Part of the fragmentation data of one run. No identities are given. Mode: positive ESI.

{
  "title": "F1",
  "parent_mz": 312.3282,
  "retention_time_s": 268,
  "mz": [57.0724,60.0832,71.0873,118.0861,195.0372,221.1162,295.1897,295.2262,312.3257],
  "relInt": [1,1,1,10,1,1,2,1,100]
}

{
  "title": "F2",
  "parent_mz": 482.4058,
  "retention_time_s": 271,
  "mz": [89.0611,100.1130,104.1236,133.0634,133.0738,133.0849,144.1032,145.1035,177.0938,177.1097,195.0351,258.0022,281.0537,283.0471,283.1740,341.3084,373.1003,383.3760,441.2997,465.2927,465.3741,482.4065],
  "relInt": [9,3,2,4,2,13,7,2,16,24,10,2,2,2,96,13,4,5,16,4,35,100]
}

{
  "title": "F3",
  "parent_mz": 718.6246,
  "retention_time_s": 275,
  "mz": [184.0760,238.2594,297.3154,298.2735,320.9961,360.3241,381.2984,390.3026,521.4603,567.2829,577.5288,602.4137,603.5040,603.5351,658.5873,701.4753],
  "relInt": [8,2,3,35,2,68,100,3,10,4,14,4,2,31,6,3]
}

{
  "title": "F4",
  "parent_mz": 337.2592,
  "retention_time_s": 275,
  "mz": [59.0635,109.0681,116.9700,174.9285,195.0354,201.0467,238.0859,279.0941],
  "relInt": [12,4,3,8,11,11,6,100]
}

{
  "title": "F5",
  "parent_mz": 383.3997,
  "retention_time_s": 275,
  "mz": [57.0719,62.0619,107.0509,135.1168,189.0492,247.2446,285.2968,321.3160,323.0051,323.2347,338.3381,338.3618,365.3224,366.3684,383.3965],
  "relInt": [1,3,5,1,1,3,2,6,4,2,10,4,4,2,100]
}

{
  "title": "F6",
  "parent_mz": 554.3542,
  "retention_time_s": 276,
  "mz": [217.0181,360.3232,371.0999,554.3542],
  "relInt": [100,4,3,21]
}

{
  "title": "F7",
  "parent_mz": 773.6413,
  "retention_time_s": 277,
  "mz": [184.0739,376.2899,419.3168,436.3094,454.3121],
  "relInt": [23,11,9,100,2]
}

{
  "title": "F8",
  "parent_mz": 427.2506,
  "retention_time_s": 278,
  "mz": [88.0773,89.0793,164.9857,179.0018,180.9806,194.9973,217.0176,232.9880,247.0636,261.0805,263.0611,265.0726,329.1437,345.1707,427.2520],
  "relInt": [2,1,13,23,2,3,1,1,12,3,1,1,3,1,100]
}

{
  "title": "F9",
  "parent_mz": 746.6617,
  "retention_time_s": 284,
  "mz": [125.1086,184.0733,360.3236,409.3286,605.5543,746.6527],
  "relInt": [3,5,45,100,2,21]
}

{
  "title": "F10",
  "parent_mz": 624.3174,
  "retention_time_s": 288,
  "mz": [193.0390,214.1706,215.1452,216.1501,217.1480,223.0530,224.0543,225.0598,226.0537,242.0700,242.1936,244.0708,272.2088,273.2090,274.2209,279.1144,280.1205,281.1203,298.1288,336.1780,337.1866,338.1981,338.2783,434.1671,435.1567,436.1636,453.1278,454.1208,455.1284,456.1340,510.1875,511.1934,512.1944,567.2572,568.2568,624.3180],
  "relInt": [1,1,1,1,1,2,2,2,1,1,1,1,1,1,1,1,2,1,1,2,3,1,1,1,1,1,1,2,4,5,3,10,16,4,13,100]
}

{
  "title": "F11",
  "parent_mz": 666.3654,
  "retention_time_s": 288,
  "mz": [335.1773,433.1575,453.1214,509.1842,565.2512,621.3112,666.3692],
  "relInt": [2,3,3,12,9,95,100]
}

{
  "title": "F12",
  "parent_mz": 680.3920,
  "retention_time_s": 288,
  "mz": [59.0633,60.0660,335.1806,509.1837,565.2489,621.3085,678.1902],
  "relInt": [100,10,3,16,9,60,10]
}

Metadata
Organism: Mus musculus
This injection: time: 36 weeks of age; genotype: wild type; material: sciatic nerve; method: QTOF positive mode; strain: BKS (C57BLKS/J); treatment: control diet
Dataset: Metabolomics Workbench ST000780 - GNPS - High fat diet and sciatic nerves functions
